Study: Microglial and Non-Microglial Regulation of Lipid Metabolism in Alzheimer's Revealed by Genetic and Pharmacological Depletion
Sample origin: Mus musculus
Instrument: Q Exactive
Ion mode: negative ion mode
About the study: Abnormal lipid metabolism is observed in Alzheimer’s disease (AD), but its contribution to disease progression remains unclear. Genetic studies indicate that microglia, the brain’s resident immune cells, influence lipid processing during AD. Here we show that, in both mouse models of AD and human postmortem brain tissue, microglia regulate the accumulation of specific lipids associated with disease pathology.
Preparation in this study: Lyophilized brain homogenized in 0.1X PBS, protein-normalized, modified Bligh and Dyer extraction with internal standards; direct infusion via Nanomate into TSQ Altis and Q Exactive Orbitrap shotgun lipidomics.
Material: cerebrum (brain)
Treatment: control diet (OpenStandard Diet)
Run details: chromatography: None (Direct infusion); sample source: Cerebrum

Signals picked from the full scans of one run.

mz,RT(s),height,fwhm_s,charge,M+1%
812.541,127,1.4e4,7,-,-
775.436,127,1.1e4,4,-,-
855.935,128,1.2e4,4,-,-
779.400,128,1.1e4,4,-,-
736.438,129,1.4e4,8,-,-
744.951,129,1.3e4,40,-,-
785.550,131,1.4e4,20,-,-
738.958,131,1.1e4,4,-,-
622.955,131,1.2e4,4,-,-
850.547,132,1.5e4,40,-,-
896.979,132,1.4e4,9,-,-
840.564,132,1.4e4,5,-,-
736.985,132,1.3e4,7,-,-
691.525,132,1.2e4,5,-,-
797.530,132,1.2e4,6,-,-
761.993,132,1.5e4,3,-,-
918.946,132,1.4e4,5,-,-
814.558,132,1.3e4,9,-,-
755.942,132,1.2e4,5,-,-
748.985,132,1.2e4,12,-,-
600.427,132,1.1e4,4,-,-
860.589,133,1.5e4,25,-,-
876.621,133,9.5e3,4,-,-
742.441,133,1.5e4,6,-,-
967.418,134,1.2e4,5,-,-
812.578,134,1.1e4,5,-,-
702.468,134,1.1e4,3,-,-
795.900,134,1.1e4,2,-,-
567.533,134,1.3e4,4,-,-
769.499,134,1.2e4,3,-,-
892.616,135,1.0e4,6,-,-
738.943,136,9.8e3,2,-,-
634.335,136,1.1e4,6,-,-
955.927,137,1.3e4,8,-,-
896.978,137,1.1e4,4,-,-
740.382,137,1.0e4,13,-,-
611.283,138,1.5e4,15,-,-
817.532,138,1.5e4,13,-,-
841.532,138,1.4e4,7,-,-
665.349,138,1.2e4,6,-,-
739.506,138,1.4e4,4,-,-
943.926,139,1.5e4,10,-,-
806.495,139,1.2e4,15,-,-
866.502,139,1.2e4,6,-,-
973.834,140,1.2e4,5,-,-
556.947,140,1.1e4,9,-,-
606.887,140,9.0e3,12,-,-
581.965,141,1.5e4,20,-,-
567.533,141,1.3e4,7,-,-
761.993,141,1.3e4,13,-,-
864.567,141,1.1e4,5,-,-
553.184,141,1.1e4,10,-,-
674.482,141,1.1e4,8,-,-
738.958,141,1.0e4,5,-,-
968.423,141,1.0e4,4,-,-
559.455,141,1.0e4,5,-,-
777.439,141,1.1e4,4,-,-
796.510,141,1.0e4,3,-,-
691.525,142,9.5e3,4,-,-
661.905,142,1.2e4,3,-,-
949.914,143,1.3e4,6,-,-
967.416,143,1.3e4,9,-,-
702.962,143,1.1e4,8,-,-
784.431,143,1.1e4,3,-,-
937.939,143,1.2e4,5,-,-
921.926,144,1.2e4,12,-,-
804.952,144,1.2e4,8,-,-
928.889,144,1.1e4,7,-,-
596.415,144,8.2e3,4,-,-
814.558,145,1.2e4,3,-,-
822.525,146,1.4e4,14,-,-
749.492,146,1.4e4,18,-,-
785.550,146,1.3e4,26,-,-
896.979,146,1.3e4,21,-,-
751.001,146,1.0e4,6,-,-
961.936,147,1.4e4,7,-,-
984.937,147,1.3e4,7,-,-
973.834,147,1.2e4,5,-,-
969.944,147,1.1e4,27,-,-
638.950,147,9.3e3,4,-,-
786.929,147,9.3e3,6,-,-
754.572,147,1.2e4,6,-,-
765.524,147,1.1e4,8,-,-
734.953,147,1.1e4,4,-,-
842.526,147,9.6e3,5,-,-
803.517,147,9.0e3,5,-,-
577.261,148,1.5e4,53,-,-
739.506,148,1.2e4,7,-,-
827.517,148,1.2e4,3,-,-
653.961,148,1.1e4,19,-,-
812.578,149,9.2e3,7,-,-
739.001,149,1.3e4,3,-,-
552.191,149,9.9e3,4,-,-
661.905,150,1.4e4,4,-,-
609.453,150,1.1e4,7,-,-
735.399,150,1.0e4,3,-,-
840.564,150,1.0e4,6,-,-
860.589,151,1.3e4,9,-,-
807.931,151,1.2e4,5,-,-
621.287,151,1.2e4,10,-,-
646.953,151,1.1e4,12,-,-
711.902,151,1.5e4,15,-,-
924.931,151,1.2e4,4,-,-
660.551,151,1.1e4,4,-,-
674.482,151,1.0e4,13,-,-
611.093,152,1.2e4,23,-,-
792.430,152,1.4e4,10,-,-
960.426,152,1.2e4,4,-,-
774.526,152,1.2e4,7,-,-
777.561,152,1.2e4,9,-,-
784.432,152,1.1e4,8,-,-
818.951,152,9.8e3,11,-,-
892.531,152,9.7e3,7,-,-
682.475,153,1.4e4,7,-,-
870.925,153,1.3e4,13,-,-
817.533,153,1.2e4,8,-,-
595.271,154,1.4e4,63,-,-
620.960,154,1.2e4,5,-,-
625.318,154,1.1e4,5,-,-
816.925,155,1.1e4,4,-,-
691.373,155,1.0e4,5,-,-
739.001,155,9.3e3,3,-,-
751.000,156,1.2e4,8,-,-
788.521,156,1.1e4,8,-,-
735.477,156,1.0e4,4,-,-
937.939,156,9.1e3,2,-,-
876.621,156,8.8e3,4,-,-
849.638,156,8.7e3,5,-,-
670.957,158,1.5e4,18,-,-
769.500,159,1.1e4,5,-,-
638.950,160,1.2e4,6,-,-
806.495,160,1.1e4,8,-,-
870.925,160,1.5e4,9,-,-
748.986,160,1.4e4,5,-,-
724.985,160,1.4e4,6,-,-
567.533,160,1.2e4,11,-,-
808.510,160,1.2e4,5,-,-
822.525,160,1.1e4,5,-,-
552.271,160,1.1e4,13,-,-
834.930,160,1.0e4,5,-,-
853.843,160,1.0e4,6,-,-
771.529,161,1.5e4,13,-,-
736.484,161,1.4e4,14,-,-
727.507,161,1.3e4,18,-,-
921.926,161,1.1e4,5,-,-
691.373,162,1.2e4,7,-,-
836.616,162,1.2e4,16,-,-
725.490,162,1.0e4,7,-,-
745.903,162,9.2e3,6,-,-
766.567,162,1.5e4,17,-,-
683.469,162,1.4e4,5,-,-
864.647,162,1.3e4,7,-,-
845.562,162,1.3e4,7,-,-
741.376,162,1.0e4,6,-,-
575.372,162,8.8e3,6,-,-
849.638,164,1.0e4,4,-,-
600.427,164,8.1e3,6,-,-
673.551,165,1.2e4,9,-,-
620.960,165,1.2e4,11,3,78
712.438,165,1.2e4,6,-,-
769.500,165,1.2e4,8,-,-
723.515,165,1.2e4,12,-,-
878.892,165,1.2e4,17,-,-
824.572,165,1.1e4,7,-,-
556.315,165,1.1e4,5,-,-
760.484,165,1.1e4,5,-,-
619.307,165,1.1e4,26,-,-
714.370,165,1.0e4,8,-,-
868.560,165,1.4e4,18,-,-
798.482,165,1.3e4,9,-,-
684.956,165,1.2e4,5,-,-
634.959,165,1.1e4,7,-,-
580.279,165,9.8e3,7,-,-
712.368,165,8.7e3,5,-,-
951.422,166,1.5e4,4,-,-
792.428,166,1.3e4,3,-,-
863.608,166,1.2e4,19,-,-
724.483,166,1.2e4,8,-,-
907.926,166,1.2e4,10,-,-
892.615,166,1.2e4,4,-,-
780.528,166,1.0e4,4,-,-
625.318,166,1.0e4,8,-,-
738.958,166,9.6e3,5,-,-
761.993,166,1.3e4,13,-,-
846.635,166,1.2e4,4,-,-
743.540,166,1.1e4,3,-,-
740.382,167,1.2e4,24,-,-
847.641,167,1.1e4,6,-,-
552.972,167,9.6e3,5,-,-
704.958,167,9.4e3,5,-,-
720.953,167,1.4e4,5,-,-
695.906,169,1.4e4,7,-,-
843.933,170,1.5e4,13,-,-
834.429,170,1.5e4,7,-,-
827.517,170,1.4e4,20,-,-
741.931,170,1.4e4,14,-,-
645.910,170,1.4e4,12,-,-
893.930,170,1.3e4,5,-,-
785.550,170,1.3e4,7,-,-
550.948,170,1.3e4,6,-,-
